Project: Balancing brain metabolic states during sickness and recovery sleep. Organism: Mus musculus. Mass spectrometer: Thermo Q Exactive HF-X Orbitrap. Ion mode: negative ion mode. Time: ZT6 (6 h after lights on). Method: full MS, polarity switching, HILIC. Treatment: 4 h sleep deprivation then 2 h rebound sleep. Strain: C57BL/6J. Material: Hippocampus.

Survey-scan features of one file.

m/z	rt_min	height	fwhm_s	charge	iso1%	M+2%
550.8427	18.83	5.3e5	81	-	-	-
78.9590	18.84	2.8e6	9	-	-	-
216.9252	18.84	9.5e5	32	-	-	-
93.0345	18.86	4.1e6	6	-	-	-
166.9936	18.86	1.2e6	31	-	-	-
129.0920	18.88	2.3e6	16	-	-	-
174.9740	18.88	6.1e5	9	-	-	-
234.9358	18.90	1.4e6	115	-	-	-
174.9611	18.90	7.2e5	15	-	-	-
174.9760	18.90	6.7e5	19	-	-	-
134.0471	18.94	1.0e6	17	-	-	-
174.9529	18.94	6.7e5	10	-	-	-
138.0195	18.96	3.8e6	18	-	-	-
84.0090	18.96	1.2e6	32	-	-	-
121.0294	18.98	4.1e6	18	-	-	-
93.0345	18.98	4.0e6	7	-	-	-
143.1076	18.98	3.3e6	11	-	-	-
174.9746	18.98	6.6e5	10	-	-	-
174.9624	18.98	3.5e5	11	-	-	-
93.0013	18.99	8.9e5	117	-	-	-
101.0607	19.01	4.0e6	16	-	-	-
87.0451	19.01	3.2e6	34	-	-	-
94.9925	19.01	9.2e5	7	-	-	-
112.0516	19.03	1.8e6	16	-	-	-
89.0244	19.03	1.0e6	10	-	-	-
101.0243	19.03	6.0e5	219	-	-	-
179.0560	19.03	5.8e5	95	-	-	-
94.9929	19.07	9.1e5	7	-	-	-
73.0294	19.13	2.0e6	11	-	-	-
394.8843	19.13	4.9e5	19	-	-	-
138.0196	19.15	3.5e6	15	-	-	-
196.9385	19.15	3.2e6	22	-	-	-
234.9234	19.15	2.9e6	20	-	-	-
252.9339	19.15	1.3e6	20	-	-	-
330.9112	19.15	3.9e5	19	1	12	-
78.9588	19.16	8.6e5	9	-	-	-
265.1478	19.22	2.1e6	9	1	13	4
325.1841	19.22	8.4e5	14	1	18	-
339.1996	19.22	4.0e5	13	-	-	-
311.1686	19.24	8.1e5	14	1	14	-
143.1076	19.26	3.2e6	10	-	-	-
255.2329	19.26	2.3e6	22	-	-	-
170.9968	19.28	3.7e5	41	-	-	-
264.1604	19.28	3.4e5	42	-	-	-
135.9449	19.32	5.3e5	8	-	-	-
96.9695	19.34	1.9e6	17	-	-	-
89.0244	19.34	1.0e6	62	-	-	-
143.1076	19.35	3.2e6	9	-	-	-
112.0515	19.35	1.7e6	13	-	-	-
116.9284	19.37	4.1e6	21	-	-	-
194.9057	19.37	2.4e6	24	-	-	-
248.9731	19.37	8.0e5	14	-	-	-
105.9358	19.37	4.4e5	24	-	-	-
73.0294	19.41	2.2e6	11	-	-	-
121.0294	19.43	4.1e6	13	-	-	-
115.0763	19.45	4.5e6	19	-	-	-
157.1233	19.45	4.4e6	40	-	-	-
93.0345	19.45	4.1e6	24	-	-	-
101.0607	19.45	4.0e6	11	-	-	-
96.9695	19.45	2.0e6	7	-	-	-
172.9578	19.45	6.3e5	67	-	-	-
116.9284	19.51	4.2e6	9	-	-	-
115.0762	19.51	4.2e6	6	-	-	-
129.0920	19.51	2.4e6	25	-	-	-
117.9285	19.51	4.9e5	23	-	-	-
141.0112	19.55	3.7e5	11	1	12	38
115.0400	19.57	9.0e5	59	-	-	-
112.0515	19.58	1.6e6	30	-	-	-
129.0920	19.60	2.5e6	14	-	-	-
171.1390	19.60	1.7e6	72	-	-	-
174.0407	19.60	1.4e6	14	-	-	-
272.8831	19.60	4.0e5	49	-	-	-
195.9057	19.60	3.7e5	58	-	-	-
116.9285	19.62	4.6e6	10	-	-	-
121.0294	19.62	4.3e6	7	-	-	-
138.0196	19.62	3.5e6	10	-	-	-
143.1076	19.62	3.5e6	20	-	-	-
117.9286	19.62	5.2e5	25	-	-	-
96.9696	19.70	2.2e6	16	-	-	-
137.9404	19.70	4.7e5	24	-	-	-
84.0090	19.74	1.1e6	9	1	4	-
101.0607	19.76	4.2e6	18	-	-	-
116.9284	19.76	4.1e6	9	-	-	-
93.0346	19.76	4.0e6	6	-	-	-
95.9801	19.76	4.6e5	22	-	-	-
86.9746	19.76	4.2e5	20	-	-	-
121.0294	19.78	4.2e6	6	-	-	-
135.9450	19.80	1.4e6	75	1	4	-
121.0294	19.81	4.2e6	6	-	-	-
96.9695	19.81	2.2e6	18	-	-	-
174.0407	19.81	2.0e6	11	-	-	-
351.3110	19.81	7.2e5	49	-	-	-
95.9801	19.81	4.7e5	13	-	-	-
78.9590	19.83	5.8e5	30	-	-	-
233.8716	19.85	6.4e5	38	-	-	-
101.0607	19.91	4.3e6	15	-	-	-
116.9284	19.91	3.7e6	3	-	-	-
121.0294	19.93	4.1e6	7	-	-	-
116.9284	19.93	4.0e6	16	-	-	-
76.9700	19.93	3.8e5	28	-	-	-
143.1076	19.95	3.5e6	18	-	-	-
194.9057	19.95	1.8e6	37	-	-	-
166.9935	19.97	1.1e6	17	1	4	-
121.0293	19.99	4.4e6	9	-	-	-
255.2329	19.99	2.2e6	38	-	-	-
93.0345	20.01	4.1e6	9	-	-	-
138.0195	20.01	3.6e6	17	-	-	-
76.9700	20.01	3.7e5	189	-	-	-
174.0406	20.10	2.5e6	17	-	-	-
143.1076	20.12	3.6e6	48	-	-	-
116.9284	20.14	3.5e6	6	-	-	-
122.0327	20.14	3.7e5	418	-	-	-
117.9286	20.16	4.5e5	63	-	-	-
174.0406	20.18	2.6e6	8	-	-	-
96.9695	20.18	2.0e6	16	-	-	-
101.0607	20.20	4.4e6	17	-	-	-
138.0195	20.20	3.6e6	15	-	-	-
116.9284	20.20	3.6e6	13	-	-	-
84.0091	20.20	1.2e6	48	-	-	-
166.9935	20.20	1.2e6	7	-	-	-
133.0141	20.20	5.0e5	140	-	-	-
106.0410	20.22	2.1e6	10	-	-	-
107.0362	20.22	3.5e5	6	-	-	-
121.0294	20.24	4.4e6	26	-	-	-
93.0345	20.24	4.2e6	17	-	-	-
129.0920	20.24	2.7e6	44	-	-	-
171.1390	20.24	1.9e6	125	-	-	-
115.0764	20.33	4.6e6	6	-	-	-
112.9858	20.33	8.2e5	7	-	-	-
78.9590	20.35	4.5e5	9	-	-	-
116.9285	20.37	2.9e6	8	-	-	-
151.0399	20.39	6.6e5	77	-	-	-
138.0195	20.43	3.5e6	10	-	-	-
115.0399	20.50	9.1e5	48	-	-	-
101.0607	20.52	4.4e6	28	-	-	-
93.0345	20.52	4.1e6	16	-	-	-
73.0294	20.52	2.9e6	47	-	-	-
166.9936	20.52	1.0e6	23	-	-	-
112.9855	20.52	9.5e5	29	-	-	-
126.0308	20.52	5.5e5	62	-	-	-
121.0295	20.54	4.4e6	17	-	-	-
93.0346	20.58	4.1e6	8	-	-	-
112.0516	20.58	1.6e6	55	-	-	-
87.0452	20.68	3.6e6	10	-	-	-
194.9057	20.70	8.9e5	57	-	-	-
73.0295	20.73	3.8e6	14	-	-	-
96.9696	20.73	2.0e6	32	-	-	-
75.0451	20.73	5.6e5	42	-	-	-
89.0244	20.75	1.5e6	107	-	-	-
106.0410	20.77	3.1e6	9	-	-	-
109.0406	20.77	1.7e6	5	-	-	-
107.0363	20.77	1.5e6	5	-	-	-
132.0566	20.77	9.4e5	5	-	-	-
163.0625	20.77	8.5e5	3	-	-	-
148.0516	20.77	8.1e5	5	-	-	-
136.0515	20.77	7.6e5	5	-	-	-
83.0251	20.77	7.6e5	24	-	-	-
121.0518	20.77	7.4e5	5	-	-	-
145.0519	20.77	5.7e5	6	-	-	-
122.0359	20.77	5.6e5	5	-	-	-
134.0359	20.77	5.2e5	5	-	-	-
82.0410	20.77	4.9e5	5	-	-	-
124.0515	20.77	4.9e5	5	-	-	-
133.0519	20.77	4.4e5	5	-	-	-
150.0672	20.77	4.2e5	5	-	-	-
131.0362	20.77	4.0e5	7	-	-	-
175.0624	20.77	4.0e5	5	-	-	-
120.0566	20.77	3.9e5	5	-	-	-
110.0359	20.77	3.9e5	6	-	-	-
177.0781	20.77	3.5e5	5	-	-	-
95.0250	20.77	3.3e5	5	-	-	-
121.0294	20.79	4.4e6	8	-	-	-
93.0345	20.79	4.1e6	10	-	-	-
87.0451	20.79	3.8e6	11	-	-	-
92.0216	20.81	3.7e5	434	-	-	-
93.0013	20.85	8.6e5	95	-	-	-
174.0407	20.87	3.0e6	45	-	-	-
85.0295	20.87	7.2e5	30	-	-	-
128.0352	20.89	4.5e6	6	-	-	-
151.0399	20.89	7.3e5	52	-	-	-
129.0920	20.91	2.6e6	39	-	-	-
166.9935	20.91	1.1e6	8	-	-	-
121.0294	20.94	4.3e6	9	-	-	-
101.0607	20.94	4.3e6	7	-	-	-
128.0352	20.94	4.2e6	9	-	-	-
112.0515	20.94	1.4e6	8	-	-	-
106.0409	20.96	2.3e6	6	-	-	-
93.0345	20.98	4.1e6	16	-	-	-
96.9695	20.98	2.0e6	24	-	-	-
84.0090	20.98	1.0e6	5	-	-	-
85.0294	20.98	7.2e5	7	-	-	-
143.1076	21.00	3.5e6	16	-	-	-
101.0243	21.06	6.3e5	226	-	-	-
84.0090	21.10	1.1e6	9	-	-	-
83.0250	21.10	9.7e5	22	-	-	-
87.0451	21.12	3.7e6	13	-	-	-
166.9936	21.12	1.2e6	13	1	4	-
174.0407	21.14	2.9e6	13	-	-	-
109.0406	21.15	9.6e5	14	-	-	-
163.0621	21.15	3.7e5	10	-	-	-
